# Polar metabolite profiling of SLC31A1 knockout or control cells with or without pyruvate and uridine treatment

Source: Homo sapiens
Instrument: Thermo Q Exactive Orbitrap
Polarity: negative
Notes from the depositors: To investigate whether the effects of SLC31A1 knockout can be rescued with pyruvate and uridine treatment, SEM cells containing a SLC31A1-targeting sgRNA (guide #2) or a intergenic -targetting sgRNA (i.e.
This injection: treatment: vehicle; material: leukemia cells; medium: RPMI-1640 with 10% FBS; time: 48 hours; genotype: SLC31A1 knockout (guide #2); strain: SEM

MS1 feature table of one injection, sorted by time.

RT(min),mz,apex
17.67,119.035,8.6e4
17.67,718.273,8.3e4
17.70,162.904,1.7e5
17.70,129.031,1.7e5
17.70,812.749,8.9e4
17.72,144.976,9.5e5
17.72,98.024,1.3e5
17.72,102.990,1.0e5
17.75,80.965,6.6e5
17.75,286.891,3.8e5
17.75,228.947,1.8e5
17.75,120.972,1.2e5
17.75,103.413,1.1e5
17.75,182.005,8.9e4
17.76,354.861,8.2e4
17.77,294.921,2.8e5
17.77,270.961,2.1e5
17.77,285.990,1.3e5
17.77,779.764,1.1e5
17.77,400.659,8.7e4
17.77,411.885,8.3e4
17.77,74.962,8.2e4
17.79,645.294,9.3e4
17.79,294.931,8.0e4
17.79,478.858,7.6e4
17.79,140.978,1.4e6
17.79,124.001,4.9e5
17.79,352.863,4.3e5
17.79,127.004,2.7e5
17.79,803.074,1.9e5
17.79,122.025,1.8e5
17.79,288.888,1.6e5
17.79,498.819,1.3e5
17.79,200.958,1.1e5
17.79,82.086,8.6e4
17.79,262.919,8.0e4
17.81,225.969,2.2e5
17.81,228.956,1.5e5
17.81,412.886,8.6e4
17.82,480.853,1.1e6
17.82,441.864,1.1e6
17.82,296.907,7.8e5
17.82,950.694,6.5e5
17.82,686.281,6.3e5
17.82,895.374,6.1e5
17.82,772.250,5.8e5
17.82,228.941,3.7e5
17.82,185.976,3.6e5
17.82,163.015,3.3e5
17.82,334.876,2.7e5
17.82,168.962,2.4e5
17.82,449.862,2.1e5
17.82,188.948,2.0e5
17.82,229.024,2.0e5
17.82,825.398,2.0e5
17.82,840.764,1.7e5
17.82,306.922,1.6e5
17.82,315.402,1.5e5
17.82,387.879,1.5e5
17.82,483.874,1.3e5
17.82,254.929,8.9e4
17.82,242.946,8.0e4
17.84,580.814,2.0e5
17.84,294.939,1.7e5
17.84,454.853,8.9e4
17.84,758.759,1.4e6
17.84,206.950,1.2e6
17.84,164.964,1.0e6
17.84,162.966,5.6e5
17.84,228.943,5.4e5
17.84,295.405,4.9e5
17.84,237.932,4.8e5
17.84,294.921,4.2e5
17.84,270.929,4.1e5
17.84,696.775,4.0e5
17.84,91.639,3.6e5
17.84,99.006,3.4e5
17.84,792.746,3.2e5
17.84,789.743,3.2e5
17.84,845.230,3.1e5
17.84,172.958,2.3e5
17.84,378.886,2.0e5
17.84,271.946,1.7e5
17.84,417.903,1.4e5
17.84,364.880,1.4e5
17.84,634.299,1.3e5
17.84,182.005,1.2e5
17.84,83.726,1.0e5
17.84,351.962,9.3e4
17.84,434.856,8.8e4
17.86,587.853,9.4e4
17.87,908.713,1.4e6
17.87,482.871,1.4e6
17.87,272.922,1.0e6
17.87,825.733,9.7e5
17.87,484.850,6.2e5
17.87,296.920,5.8e5
17.87,983.679,5.2e5
17.87,825.231,4.8e5
17.87,243.979,4.1e5
17.87,726.780,3.6e5
17.87,706.784,3.6e5
17.87,567.833,2.8e5
17.87,392.856,2.8e5
17.87,527.330,2.6e5
17.87,458.827,2.4e5
17.87,182.923,2.3e5
17.87,813.739,2.0e5
17.87,683.778,1.8e5
17.87,73.978,1.8e5
17.87,751.260,1.6e5
17.87,220.919,1.5e5
17.87,310.954,1.5e5
17.87,103.028,1.5e5
17.87,372.894,1.4e5
17.87,349.390,1.3e5
17.87,227.022,1.3e5
17.87,400.653,1.2e5
17.87,188.871,1.2e5
17.87,402.373,1.1e5
17.87,612.308,9.0e4
17.87,335.053,8.6e4
17.89,465.856,8.3e5
17.89,574.821,1.1e5
17.89,555.826,9.0e4
17.89,184.968,1.3e6
17.89,227.948,1.2e6
17.89,897.709,1.2e6
17.89,877.714,1.1e6
17.89,864.724,9.7e5
17.89,522.863,7.0e5
17.89,163.994,6.6e5
17.89,588.837,5.7e5
17.89,970.690,5.4e5
17.89,739.262,5.3e5
17.89,860.054,4.9e5
17.89,505.849,4.4e5
17.89,180.926,4.1e5
17.89,481.887,3.8e5
17.89,825.064,3.3e5
17.89,548.829,3.0e5
17.89,79.865,2.9e5
17.89,866.725,2.6e5
17.89,388.888,2.5e5
17.89,966.018,2.3e5
17.89,646.790,1.8e5
17.89,199.955,1.7e5
17.89,248.895,1.7e5
17.89,100.002,1.6e5
17.89,335.060,1.4e5
17.89,82.087,1.4e5
17.89,100.219,1.2e5
17.89,76.199,1.2e5
17.89,72.535,1.1e5
17.89,611.816,1.0e5
17.89,334.948,9.1e4
17.89,350.929,7.2e4
17.91,368.384,1.4e6
17.91,683.444,6.2e5
17.91,692.786,2.9e5
17.91,335.398,2.0e5
17.91,478.858,8.3e4
17.92,312.915,1.1e6
17.92,526.828,8.7e5
17.92,442.866,6.6e5
17.92,732.095,6.5e5
17.92,767.419,5.3e5
17.92,91.639,3.6e5
17.92,127.004,3.1e5
17.92,944.028,2.8e5
17.92,150.963,2.7e5
17.92,878.216,2.7e5
17.92,620.816,2.5e5
17.92,803.073,2.2e5
17.92,182.989,1.9e5
17.92,81.991,1.6e5
17.92,76.200,1.4e5
17.92,305.920,1.2e5
17.92,286.974,9.9e4
17.92,641.779,8.0e4
17.93,560.318,5.2e5
17.93,401.081,1.2e5
17.93,586.819,8.3e4
17.93,268.895,7.7e4
17.94,144.976,1.5e6
17.94,399.885,1.5e6
17.94,226.018,1.3e6
17.94,336.901,9.9e5
17.94,802.743,9.5e5
17.94,256.927,8.2e5
17.94,547.828,6.1e5
17.94,633.297,5.9e5
17.94,362.892,5.3e5
17.94,246.898,4.8e5
17.94,244.963,4.5e5
17.94,408.884,4.5e5
17.94,468.855,4.3e5
17.94,402.884,4.0e5
17.94,123.971,3.8e5
17.94,134.973,3.5e5
